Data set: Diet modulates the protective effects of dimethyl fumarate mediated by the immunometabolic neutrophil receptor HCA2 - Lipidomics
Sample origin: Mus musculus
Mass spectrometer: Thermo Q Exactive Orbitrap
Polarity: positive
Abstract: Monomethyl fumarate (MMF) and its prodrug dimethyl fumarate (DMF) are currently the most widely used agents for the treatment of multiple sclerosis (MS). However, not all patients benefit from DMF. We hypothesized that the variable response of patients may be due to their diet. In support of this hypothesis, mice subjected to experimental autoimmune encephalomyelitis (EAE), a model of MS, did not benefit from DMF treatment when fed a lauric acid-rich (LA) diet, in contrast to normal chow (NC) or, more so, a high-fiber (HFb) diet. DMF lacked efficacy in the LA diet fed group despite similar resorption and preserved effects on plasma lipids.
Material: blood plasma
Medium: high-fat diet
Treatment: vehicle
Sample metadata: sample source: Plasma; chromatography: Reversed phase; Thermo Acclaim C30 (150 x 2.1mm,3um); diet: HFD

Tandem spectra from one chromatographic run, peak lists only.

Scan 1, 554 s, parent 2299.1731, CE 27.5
TOP, > 60 %: 184.0739 597.4864 780.5572. HIGH, 25–60 %: 598.4908 721.4800 722.4848 781.5576. MID, 5–25 %: 198.0897 575.5087 576.5121 599.4902 723.4866 758.5812 782.5660.

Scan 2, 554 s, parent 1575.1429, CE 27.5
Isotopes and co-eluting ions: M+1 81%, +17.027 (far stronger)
TOP, > 60 %: 184.0739. MID, 5–25 %: 185.0771. LOW, ≤ 5 %: 125.0003 146.9814 198.0893 267.7153 284.3339 295.3384 309.8115 347.5106 489.3114 503.3351 504.3471 997.8073.

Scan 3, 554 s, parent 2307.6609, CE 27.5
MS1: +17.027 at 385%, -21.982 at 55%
TOP, > 60 %: 184.0741. HIGH, 25–60 %: 198.0889 502.3333. MID, 5–25 %: 445.7922 478.3325 575.5090 597.4890 623.5082 699.9800 721.4845 778.0464 780.5558 1109.8091 1156.3145.

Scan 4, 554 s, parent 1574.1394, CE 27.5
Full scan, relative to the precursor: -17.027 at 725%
TOP, > 60 %: 184.0740. LOW, ≤ 5 %: 124.9998 146.9819 184.0982 185.0768 186.0788 198.0894 275.4753 330.1095 502.3331 560.8109 593.5429 1415.8110 1460.1559.

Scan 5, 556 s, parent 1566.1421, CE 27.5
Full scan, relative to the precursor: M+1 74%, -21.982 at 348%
TOP, > 60 %: 184.0739. MID, 5–25 %: 146.9822 597.4868 598.4915 623.5024 624.5054. LOW, ≤ 5 %: 125.0002 198.0895 721.4795 722.4841 747.4972 748.4993 780.5549 781.5565.

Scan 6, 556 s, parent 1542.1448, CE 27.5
TOP, > 60 %: 184.0739. LOW, ≤ 5 %: 125.0003 198.0892 758.5699 784.5867.

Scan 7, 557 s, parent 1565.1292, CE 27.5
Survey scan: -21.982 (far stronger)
TOP, > 60 %: 146.9822 597.4872 623.5027. HIGH, 25–60 %: 184.0739 598.4906 624.5067 721.4804 747.4962 780.5533 806.5692. MID, 5–25 %: 575.5053 722.4828 748.4996 781.5556.

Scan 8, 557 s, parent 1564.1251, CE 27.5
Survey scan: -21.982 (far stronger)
TOP, > 60 %: 146.9822 597.4872 623.5029. HIGH, 25–60 %: 184.0739 575.5050 721.4803 747.4958 780.5538 806.5693. MID, 5–25 %: 198.0897 465.2385 598.4886 601.5215. LOW, ≤ 5 %: 722.4834.

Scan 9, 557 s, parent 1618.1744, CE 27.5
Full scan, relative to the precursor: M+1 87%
TOP, > 60 %: 184.0739. LOW, ≤ 5 %: 125.0001 185.0773 198.0898 784.5894 834.6077.

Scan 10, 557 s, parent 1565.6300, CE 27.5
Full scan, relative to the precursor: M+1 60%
TOP, > 60 %: 184.0739. HIGH, 25–60 %: 146.9822 597.4871 623.5030. MID, 5–25 %: 598.4902 624.5062 721.4805 722.4825 747.4964 748.4987 780.5529 781.5580 806.5699 807.5729.

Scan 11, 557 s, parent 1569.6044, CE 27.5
TOP, > 60 %: 184.0739. MID, 5–25 %: 185.0773. LOW, ≤ 5 %: 125.0002 198.0896 784.5875 785.5901.

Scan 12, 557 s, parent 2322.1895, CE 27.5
TOP, > 60 %: 597.4878 623.5010 721.4804 780.5551. HIGH, 25–60 %: 184.0739 747.4970 806.5720. MID, 5–25 %: 198.0896 575.5027 598.4909 601.5231 621.4858 624.5067 781.5605.

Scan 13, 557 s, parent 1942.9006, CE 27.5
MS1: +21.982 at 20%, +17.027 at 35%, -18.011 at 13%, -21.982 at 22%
TOP, > 60 %: 597.4872 623.5040 721.4799 780.5536. HIGH, 25–60 %: 146.9822 184.0741 198.0897 575.5042 747.4991 806.5684. MID, 5–25 %: 598.4943 601.5244 621.4929 781.5627.

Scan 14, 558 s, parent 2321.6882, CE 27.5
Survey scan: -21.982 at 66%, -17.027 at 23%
TOP, > 60 %: 184.0742 597.4891 721.4811 780.5530. HIGH, 25–60 %: 198.0892 623.5036 747.4952 806.5722. MID, 5–25 %: 575.5065 598.4919 601.5207 781.5658 1718.4104 2124.2534.

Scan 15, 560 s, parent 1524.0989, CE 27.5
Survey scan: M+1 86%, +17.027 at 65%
TOP, > 60 %: 184.0740. LOW, ≤ 5 %: 125.0003 758.5737 784.5933.

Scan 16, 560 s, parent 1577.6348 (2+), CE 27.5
TOP, > 60 %: 623.5031 747.4962 806.5693. HIGH, 25–60 %: 597.4873 624.5054 721.4800 780.5543 807.5750. MID, 5–25 %: 575.5019 598.4889 601.5211 722.4864 748.5023 781.5582.

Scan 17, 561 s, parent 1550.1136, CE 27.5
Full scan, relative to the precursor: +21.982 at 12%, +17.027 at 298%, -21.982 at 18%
TOP, > 60 %: 184.0740. LOW, ≤ 5 %: 125.0004 784.5887.

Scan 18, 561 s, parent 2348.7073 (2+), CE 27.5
TOP, > 60 %: 623.5034 780.5529 806.5702. HIGH, 25–60 %: 597.4875 721.4803 747.4975 807.5740. MID, 5–25 %: 575.5070 598.4861 601.5200 624.5062 722.4825 748.4990 781.5563.

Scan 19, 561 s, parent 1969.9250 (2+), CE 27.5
TOP, > 60 %: 623.5029 747.4964 806.5698. HIGH, 25–60 %: 597.4872 624.5060 780.5552 807.5729. MID, 5–25 %: 598.4922 601.5189 721.4809 722.4811 748.4993 781.5593 808.5737.

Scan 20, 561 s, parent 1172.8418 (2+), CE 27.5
TOP, > 60 %: 597.4874 721.4816 780.5537. HIGH, 25–60 %: 575.5049 598.4897 623.5034 747.4950 781.5557 806.5707. MID, 5–25 %: 601.5203 624.5090 722.4858 748.5020 807.5688.

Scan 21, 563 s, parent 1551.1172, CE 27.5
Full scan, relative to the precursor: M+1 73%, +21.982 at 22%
TOP, > 60 %: 184.0740. MID, 5–25 %: 185.0778. LOW, ≤ 5 %: 125.0004 146.9822 575.5119 597.4882 623.5054 721.4786 780.5579 784.5948 785.5968.

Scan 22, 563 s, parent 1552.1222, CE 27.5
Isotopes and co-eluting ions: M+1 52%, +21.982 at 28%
TOP, > 60 %: 184.0739. MID, 5–25 %: 146.9823 185.0775 597.4870 598.4918 721.4788 780.5594. LOW, ≤ 5 %: 124.9997 186.0782 575.5076 623.5056 624.5032 722.4879 785.5921.

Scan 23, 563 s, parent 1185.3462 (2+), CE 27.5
TOP, > 60 %: 623.5032 747.4955 806.5706. HIGH, 25–60 %: 597.4868 624.5056 721.4799 780.5536. MID, 5–25 %: 575.5082 598.4926 601.5225 722.4850 748.4979 781.5566 807.5764.

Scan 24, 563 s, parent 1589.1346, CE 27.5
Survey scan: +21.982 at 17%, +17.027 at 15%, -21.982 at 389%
TOP, > 60 %: 146.9822 623.5019. HIGH, 25–60 %: 184.0738 597.4885 621.4858 624.5074 647.5026 721.4857 747.4919 806.5668. MID, 5–25 %: 601.5234 622.4916 648.5109 780.5547.

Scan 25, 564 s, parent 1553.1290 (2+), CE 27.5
TOP, > 60 %: 597.4868 721.4788 780.5573. HIGH, 25–60 %: 598.4912 623.5043 722.4925 747.4973 781.5611 782.5639 806.5695. MID, 5–25 %: 723.4861 785.5907 786.5960 807.5759.

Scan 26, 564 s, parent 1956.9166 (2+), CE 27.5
TOP, > 60 %: 623.5048 747.4953 780.5546 806.5693. HIGH, 25–60 %: 597.4879 721.4797 781.5572 807.5739. MID, 5–25 %: 575.5063 598.4908 601.5231 624.5082 722.4853 748.5003.

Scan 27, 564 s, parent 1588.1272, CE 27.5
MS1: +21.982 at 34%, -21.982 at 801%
TOP, > 60 %: 146.9822 623.5041. HIGH, 25–60 %: 184.0743 597.4885 621.4837 647.5073 747.4996 806.5765. MID, 5–25 %: 601.5212 624.5118 721.4854 745.4848 780.5583 804.5604.

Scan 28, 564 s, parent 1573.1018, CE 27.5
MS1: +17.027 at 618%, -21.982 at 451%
TOP, > 60 %: 184.0740. HIGH, 25–60 %: 146.9822 623.5031 624.5107. MID, 5–25 %: 185.0771 186.0773 597.4885 601.5210 602.5284 747.4964 748.5024 780.5522 806.5755 807.5755.

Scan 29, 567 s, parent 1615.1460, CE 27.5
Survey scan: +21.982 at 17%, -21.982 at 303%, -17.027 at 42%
TOP, > 60 %: 146.9823 623.5077 647.5048. HIGH, 25–60 %: 184.0739 624.5096 648.5065 771.5096 806.5726. MID, 5–25 %: 747.4960 748.4973 772.5037 807.5809 830.5806 831.5853.

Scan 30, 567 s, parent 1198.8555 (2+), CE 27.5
TOP, > 60 %: 623.5021. HIGH, 25–60 %: 597.4899 601.5220 747.4977 806.5638. MID, 5–25 %: 598.4885 624.5052 648.5123 649.5226 721.4815 748.4992 773.5144 780.5595 807.5760.

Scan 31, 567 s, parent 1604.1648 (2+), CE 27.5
TOP, > 60 %: 597.4948 623.5033 647.5061 747.4954 780.5530 806.5731 807.5638 808.5851 830.5762. HIGH, 25–60 %: 624.5001 649.5205 721.4883 771.4909 1658.5034.

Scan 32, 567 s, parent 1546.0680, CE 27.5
TOP, > 60 %: 184.0741. MID, 5–25 %: 146.9821 185.0771 186.0791 575.5049 592.5341 597.4893 623.5004 647.4992 716.5189 721.4796 780.5569 995.7074. LOW, ≤ 5 %: 484.2754.

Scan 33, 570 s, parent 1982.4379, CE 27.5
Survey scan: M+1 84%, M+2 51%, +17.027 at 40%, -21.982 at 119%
TOP, > 60 %: 184.0739. MID, 5–25 %: 146.9822 198.0898 597.4837 647.5083 648.5096 716.5197 771.5038 775.6024 830.5711 1063.5645 1275.1770. LOW, ≤ 5 %: 592.5336 776.6001.

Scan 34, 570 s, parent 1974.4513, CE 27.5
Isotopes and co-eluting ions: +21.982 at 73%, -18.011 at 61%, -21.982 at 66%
TOP, > 60 %: 184.0736. MID, 5–25 %: 146.9820 387.9219 507.3188 507.3901 764.2054 765.0262 934.3397.

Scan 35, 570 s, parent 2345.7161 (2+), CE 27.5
TOP, > 60 %: 336.6233 531.8324 592.5274 647.5048 775.5872 778.7283 808.5865 811.1002 1445.4873.

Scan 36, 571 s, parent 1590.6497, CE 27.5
TOP, > 60 %: 184.0739. LOW, ≤ 5 %: 124.9998 146.9820 185.0768 198.0895 597.4901 623.5090 647.5106 648.5090 747.4977 782.5745 808.5939.

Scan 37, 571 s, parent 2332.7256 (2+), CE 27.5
TOP, > 60 %: 360.6364 775.6078 877.9406 970.8065 1058.0990 1446.7350 2900.6726 4008.4399.

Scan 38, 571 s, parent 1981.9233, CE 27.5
TOP, > 60 %: 184.0740. MID, 5–25 %: 592.5322 647.5077 716.5254 807.4405 1219.0997 1421.9747 1557.9490 1827.2428 1828.2571. LOW, ≤ 5 %: 198.0887 499.5081 625.1608 830.5803.

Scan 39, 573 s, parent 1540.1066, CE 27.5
TOP, > 60 %: 184.0739. MID, 5–25 %: 185.0774. LOW, ≤ 5 %: 125.0005 186.0785 198.0900 754.6179.

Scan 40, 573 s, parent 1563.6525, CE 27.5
TOP, > 60 %: 184.0739. MID, 5–25 %: 185.0774. LOW, ≤ 5 %: 125.0002 186.0782 198.0896 754.6194 809.5910 810.5966.

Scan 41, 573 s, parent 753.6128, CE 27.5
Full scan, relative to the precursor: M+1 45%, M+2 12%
TOP, > 60 %: 184.0740. LOW, ≤ 5 %: 86.0966 125.0004.

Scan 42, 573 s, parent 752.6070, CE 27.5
TOP, > 60 %: 184.0740. LOW, ≤ 5 %: 86.0966 91.9496 125.0004.

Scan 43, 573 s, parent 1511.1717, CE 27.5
TOP, > 60 %: 184.0740. LOW, ≤ 5 %: 125.0002 185.0778 198.0897 753.6148 758.5696.

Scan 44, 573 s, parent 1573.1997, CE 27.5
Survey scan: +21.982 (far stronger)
TOP, > 60 %: 184.0740. MID, 5–25 %: 198.0881 376.2538 546.0635 706.2448 760.1006 918.5874 942.3896 1070.9380 1107.8052 1219.1848. LOW, ≤ 5 %: 167.3689 185.0771 292.9138.

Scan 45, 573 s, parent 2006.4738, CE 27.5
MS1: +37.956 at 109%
TOP, > 60 %: 184.0737. MID, 5–25 %: 146.7333 171.8529 176.6278 204.1561 246.7678 301.8173 459.8790 572.9976 765.1843 1826.0961.

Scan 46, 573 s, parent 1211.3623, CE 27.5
TOP, > 60 %: 91.9520. HIGH, 25–60 %: 100.9832 795.0422 806.1561 866.8284. MID, 5–25 %: 86.9905 104.0732 115.0384 204.1372.

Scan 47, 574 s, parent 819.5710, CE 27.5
TOP, > 60 %: 184.0739. MID, 5–25 %: 185.0775. LOW, ≤ 5 %: 60.0813 86.0967 91.9506 104.1075 125.0002.

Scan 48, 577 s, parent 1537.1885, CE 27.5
TOP, > 60 %: 184.0740. LOW, ≤ 5 %: 125.0002 198.0893 753.6172 784.5864.

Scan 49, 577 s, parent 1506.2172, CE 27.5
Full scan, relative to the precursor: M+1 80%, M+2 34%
TOP, > 60 %: 184.0739. LOW, ≤ 5 %: 104.1073 125.0002 198.0896 753.6148.

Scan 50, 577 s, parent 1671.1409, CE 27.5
TOP, > 60 %: 184.0740. MID, 5–25 %: 185.0774. LOW, ≤ 5 %: 125.0002 784.5897 785.5967.

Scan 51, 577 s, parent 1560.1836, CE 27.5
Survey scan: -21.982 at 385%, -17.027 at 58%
TOP, > 60 %: 184.0740. LOW, ≤ 5 %: 125.0003 198.0900 752.6169 753.6188 808.5910.

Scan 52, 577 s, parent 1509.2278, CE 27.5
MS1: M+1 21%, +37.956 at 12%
TOP, > 60 %: 184.0739. MID, 5–25 %: 185.0774 186.0783. LOW, ≤ 5 %: 113.9295 125.0004 134.9979 184.0980 198.0899 754.6105 1152.0118 1156.4656 1417.0474 1447.3667.

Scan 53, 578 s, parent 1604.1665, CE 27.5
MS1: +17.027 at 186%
TOP, > 60 %: 184.0739. MID, 5–25 %: 185.0774 575.5089 576.5095. LOW, ≤ 5 %: 125.0000 198.0903 280.6083 323.3714 414.2361 577.5129 667.1245 861.5182 937.4678 1086.9392.

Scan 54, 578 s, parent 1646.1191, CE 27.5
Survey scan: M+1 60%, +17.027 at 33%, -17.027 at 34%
TOP, > 60 %: 184.0739. MID, 5–25 %: 185.0777. LOW, ≤ 5 %: 125.0001 184.0505 186.0790 309.1670 561.1774 622.0463 769.1113 841.8201.

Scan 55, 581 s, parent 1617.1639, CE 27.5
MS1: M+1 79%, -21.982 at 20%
TOP, > 60 %: 184.0740. LOW, ≤ 5 %: 125.0002 185.0774 198.0901 808.5872 809.5898.

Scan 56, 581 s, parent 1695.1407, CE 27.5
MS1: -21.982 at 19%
TOP, > 60 %: 184.0740. LOW, ≤ 5 %: 125.0003 185.0773 808.5864 809.5924.

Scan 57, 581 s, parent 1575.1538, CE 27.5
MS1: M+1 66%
TOP, > 60 %: 184.0740. MID, 5–25 %: 185.0775. LOW, ≤ 5 %: 125.0001 198.0896 766.5839 809.5975.

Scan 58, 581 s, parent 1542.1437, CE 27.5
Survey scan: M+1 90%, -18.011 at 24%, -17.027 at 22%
TOP, > 60 %: 184.0739. LOW, ≤ 5 %: 125.0005 185.0777 758.5798 784.5842 1400.5347.

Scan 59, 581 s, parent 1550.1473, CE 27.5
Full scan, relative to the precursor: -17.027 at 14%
TOP, > 60 %: 184.0740. LOW, ≤ 5 %: 125.0004 198.0898 766.5850 784.5919 808.5969.

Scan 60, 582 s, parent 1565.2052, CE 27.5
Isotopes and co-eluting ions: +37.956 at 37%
TOP, > 60 %: 184.0739. MID, 5–25 %: 185.0775 186.0782. LOW, ≤ 5 %: 124.9997 198.0900 319.2433 571.1695 686.3403 754.6197.
